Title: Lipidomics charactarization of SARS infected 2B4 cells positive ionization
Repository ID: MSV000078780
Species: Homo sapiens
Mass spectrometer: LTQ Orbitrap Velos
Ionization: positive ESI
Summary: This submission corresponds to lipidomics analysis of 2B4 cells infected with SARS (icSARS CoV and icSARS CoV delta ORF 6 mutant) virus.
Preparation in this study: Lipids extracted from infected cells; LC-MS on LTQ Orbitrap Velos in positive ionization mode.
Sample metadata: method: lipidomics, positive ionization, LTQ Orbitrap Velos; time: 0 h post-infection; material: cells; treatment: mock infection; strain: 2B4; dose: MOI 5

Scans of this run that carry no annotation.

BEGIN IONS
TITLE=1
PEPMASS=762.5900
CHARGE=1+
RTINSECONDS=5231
184.0934 100
184.9599 18
186.0878 11
378.2590 5
563.5818 4
577.6261 44
702.6346 4
703.4664 3
720.6556 3
744.4732 6
END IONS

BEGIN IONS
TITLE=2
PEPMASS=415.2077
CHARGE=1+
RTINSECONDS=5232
91.1144 4
119.0502 100
127.0801 8
132.9944 9
277.0844 4
279.1151 4
295.1386 32
326.9653 3
371.4310 3
397.3844 8
END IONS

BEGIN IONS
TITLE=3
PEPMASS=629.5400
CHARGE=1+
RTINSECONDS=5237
175.2020 4
203.2153 4
267.2710 4
271.2901 7
289.2860 8
341.2816 100
342.3252 32
343.3136 23
345.2288 19
346.3369 4
END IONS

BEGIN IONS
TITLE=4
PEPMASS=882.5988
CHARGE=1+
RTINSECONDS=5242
283.0247 22
287.0409 34
580.6532 11
581.6232 19
599.5568 23
600.6570 16
609.6638 15
621.5964 13
622.5686 100
623.6018 14
END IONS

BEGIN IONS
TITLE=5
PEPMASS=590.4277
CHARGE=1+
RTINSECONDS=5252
266.2923 4
291.2915 3
355.2540 4
489.4679 4
519.0464 5
523.5491 4
526.9020 4
530.2085 12
572.4944 16
573.5010 100
END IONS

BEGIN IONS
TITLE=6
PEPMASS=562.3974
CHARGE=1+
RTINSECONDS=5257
223.2412 34
326.3697 66
364.3716 37
478.4817 66
516.5204 44
519.5275 37
544.7642 100
545.7778 57
551.4720 40
553.8920 61
END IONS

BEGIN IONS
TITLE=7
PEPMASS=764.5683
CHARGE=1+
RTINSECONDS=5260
184.0334 13
185.0314 17
198.9346 14
290.2580 11
378.2923 14
493.5065 23
521.4883 12
623.5572 100
705.6646 13
721.7913 11
END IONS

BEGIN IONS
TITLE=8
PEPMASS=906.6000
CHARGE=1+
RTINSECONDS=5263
577.6246 23
605.6669 89
606.6911 15
607.6352 39
633.7209 36
645.5889 28
646.5647 32
747.7142 18
821.6331 100
889.8222 43
END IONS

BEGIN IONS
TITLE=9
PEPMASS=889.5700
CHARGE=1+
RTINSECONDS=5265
282.9506 100
505.3257 50
627.6750 24
628.5986 42
629.5625 76
647.7021 26
758.6591 77
804.6880 53
821.6532 22
871.6580 31
END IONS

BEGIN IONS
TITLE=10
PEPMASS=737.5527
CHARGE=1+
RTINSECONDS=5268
184.1885 11
263.2636 100
591.7003 18
601.6442 18
613.7327 30
620.3383 11
641.6201 16
663.6843 31
681.4421 18
720.2645 27
END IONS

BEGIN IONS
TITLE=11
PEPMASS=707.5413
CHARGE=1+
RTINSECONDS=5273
184.0404 100
185.0472 45
566.4608 10
580.5148 8
583.7339 20
590.3992 7
592.5856 28
671.0977 8
690.2405 47
690.8714 8
END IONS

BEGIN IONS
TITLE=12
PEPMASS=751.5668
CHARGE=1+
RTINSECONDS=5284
277.3030 32
361.3264 19
364.2784 100
365.2853 28
387.3674 47
388.3236 51
390.2630 77
391.3054 20
627.5497 57
733.7516 68
END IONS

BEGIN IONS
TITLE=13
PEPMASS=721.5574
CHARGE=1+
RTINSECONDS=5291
184.1328 46
291.2652 6
580.8016 8
595.3411 87
597.6375 26
605.0757 7
606.5014 100
661.5487 40
704.4994 54
712.2198 6
END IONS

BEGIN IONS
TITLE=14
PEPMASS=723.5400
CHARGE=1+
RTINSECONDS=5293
249.2530 24
364.2585 7
365.3076 8
519.2671 10
577.6861 14
599.5685 100
625.5328 13
664.4919 29
705.6216 18
706.6556 15
END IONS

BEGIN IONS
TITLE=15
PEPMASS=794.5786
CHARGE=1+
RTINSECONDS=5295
184.0161 56
457.3491 22
495.4723 20
521.4772 49
523.5419 100
535.5767 23
549.5096 53
551.5200 18
653.5244 62
735.5164 50
END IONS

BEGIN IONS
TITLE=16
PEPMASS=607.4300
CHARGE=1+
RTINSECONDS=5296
137.1522 7
247.2976 5
265.2016 21
266.2560 26
267.3141 21
268.2857 15
495.4101 10
532.6137 8
551.3384 100
598.5907 11
END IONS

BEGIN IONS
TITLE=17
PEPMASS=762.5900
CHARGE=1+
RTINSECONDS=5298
184.0537 100
185.0813 31
186.0439 15
506.3179 5
577.6519 39
621.6428 13
626.3505 4
664.9185 3
719.6320 4
745.8077 5
END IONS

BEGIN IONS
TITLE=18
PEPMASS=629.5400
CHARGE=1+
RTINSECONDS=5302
151.1827 3
173.0127 4
271.2550 7
289.2442 6
341.2852 100
342.3118 27
343.2936 19
345.2587 20
346.3898 5
612.5324 5
END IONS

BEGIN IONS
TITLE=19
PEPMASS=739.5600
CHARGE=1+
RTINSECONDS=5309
211.0244 11
265.2756 42
303.2782 36
401.4059 18
419.2043 22
457.3196 16
475.3193 30
603.5891 100
604.6250 11
721.6815 15
END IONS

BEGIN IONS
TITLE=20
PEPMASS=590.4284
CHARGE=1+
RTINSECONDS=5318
235.1174 6
265.2112 10
530.1608 7
531.6590 7
554.7601 6
555.4681 10
572.5517 15
573.4216 100
574.3494 9
582.4359 7
END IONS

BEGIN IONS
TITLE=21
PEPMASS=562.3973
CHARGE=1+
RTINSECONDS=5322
280.1040 32
336.3278 24
385.3929 23
452.5277 25
503.4046 22
506.4177 32
515.4255 25
544.5394 100
545.4047 68
552.9409 30
END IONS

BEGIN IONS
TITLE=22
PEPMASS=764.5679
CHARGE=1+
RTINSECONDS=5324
184.0084 42
378.4200 18
387.2640 20
493.4489 19
521.4651 25
579.5236 24
623.6007 100
705.6169 46
746.6718 40
747.6843 32
END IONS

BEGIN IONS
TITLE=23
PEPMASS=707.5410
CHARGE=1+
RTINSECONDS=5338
184.0609 100
184.9441 33
451.2335 8
561.6339 11
580.3422 17
581.3742 10
583.6556 12
592.4105 11
601.4428 12
689.3792 18
END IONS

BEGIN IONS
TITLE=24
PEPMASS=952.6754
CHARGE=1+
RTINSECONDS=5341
471.4152 13
605.6686 55
633.5621 19
635.6412 16
653.6777 31
667.4186 16
692.6550 13
867.6564 34
934.4418 14
935.8959 100
END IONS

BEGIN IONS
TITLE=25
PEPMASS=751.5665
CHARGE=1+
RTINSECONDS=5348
364.3433 100
365.3078 61
388.3680 33
390.2987 93
391.2019 63
443.9235 28
610.5752 30
627.6749 31
709.6143 33
733.6676 98
END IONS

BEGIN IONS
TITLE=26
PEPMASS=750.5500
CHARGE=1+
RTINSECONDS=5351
359.2719 12
361.2090 16
364.2440 100
387.2604 39
390.2635 64
392.2456 20
609.7436 19
626.5467 12
690.4168 6
732.6636 38
END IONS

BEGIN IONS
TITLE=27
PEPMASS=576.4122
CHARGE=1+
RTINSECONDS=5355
135.1671 38
237.1271 57
265.2842 92
326.3146 38
440.0130 58
516.9943 45
517.6140 37
541.5656 37
558.4751 100
559.4051 95
END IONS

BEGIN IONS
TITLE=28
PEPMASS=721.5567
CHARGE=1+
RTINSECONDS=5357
184.0540 67
185.1523 11
469.2408 13
595.3854 69
597.5165 28
601.6924 9
606.4620 100
661.5373 62
704.2311 54
712.6733 11
END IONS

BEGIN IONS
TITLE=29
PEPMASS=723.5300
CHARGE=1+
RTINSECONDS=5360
249.2416 12
364.2997 14
365.2283 19
577.5499 7
597.5815 12
599.5588 100
600.4777 12
664.5807 21
705.6135 11
706.4948 27
END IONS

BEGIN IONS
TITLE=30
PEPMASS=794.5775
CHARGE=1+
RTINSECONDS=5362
184.0255 40
521.5316 40
523.4922 100
535.5722 22
549.5517 35
551.5134 18
653.7092 53
735.5872 19
776.6851 18
777.5223 18
END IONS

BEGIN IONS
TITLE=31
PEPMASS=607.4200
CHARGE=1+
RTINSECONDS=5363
248.2469 6
265.3015 12
267.2327 14
268.2894 14
495.4267 7
532.6155 6
551.3582 100
588.6019 7
590.0401 7
598.7415 9
END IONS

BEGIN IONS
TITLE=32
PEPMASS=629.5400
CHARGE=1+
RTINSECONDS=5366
203.0445 5
267.2069 4
271.2490 9
289.2712 8
341.2787 100
342.3525 36
343.2937 23
345.2954 31
555.5887 4
612.5051 5
END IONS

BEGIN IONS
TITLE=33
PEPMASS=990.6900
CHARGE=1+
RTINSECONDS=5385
595.5068 22
605.6069 39
623.6293 15
689.5870 27
854.5292 20
859.5875 100
872.6296 18
905.5754 40
918.0068 17
930.9042 19
END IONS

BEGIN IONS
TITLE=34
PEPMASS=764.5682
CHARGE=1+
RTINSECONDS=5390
185.1025 27
493.5308 40
521.5614 38
565.7576 25
579.6318 62
605.5845 28
623.5561 100
677.5079 30
721.6262 30
747.6303 39
END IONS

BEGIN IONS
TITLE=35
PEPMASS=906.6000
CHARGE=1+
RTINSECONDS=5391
578.5880 18
605.7413 80
606.9916 18
607.6500 39
633.7563 21
785.4389 14
819.6503 29
821.6732 100
888.7466 25
890.0107 18
END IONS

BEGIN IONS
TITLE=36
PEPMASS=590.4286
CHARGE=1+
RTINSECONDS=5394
133.0881 5
317.2720 4
321.1703 4
505.3367 4
534.6470 4
555.2296 6
572.6927 21
573.4824 100
574.1753 8
581.6812 9
END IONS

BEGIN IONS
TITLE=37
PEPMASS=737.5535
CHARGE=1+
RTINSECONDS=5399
263.3146 100
475.2752 15
476.4785 7
496.5418 12
519.3861 8
520.3406 7
601.9833 7
608.0451 7
613.8349 17
719.5966 9
END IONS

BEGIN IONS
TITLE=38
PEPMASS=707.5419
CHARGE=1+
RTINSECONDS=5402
184.0552 100
185.0209 20
309.2897 12
403.4873 8
410.2595 9
581.5450 13
592.4517 18
606.4543 8
665.2665 13
689.7052 17
END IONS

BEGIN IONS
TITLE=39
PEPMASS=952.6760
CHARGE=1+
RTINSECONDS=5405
424.3631 27
605.7645 95
633.5891 45
670.4513 39
692.5898 47
699.7782 30
867.6802 100
870.6202 28
891.6473 36
935.8475 83
END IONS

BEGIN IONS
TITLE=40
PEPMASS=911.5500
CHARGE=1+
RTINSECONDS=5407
282.9684 38
287.0208 3
627.3920 6
628.4239 2
629.5464 16
649.6010 7
650.7571 7
651.5374 100
669.5602 9
END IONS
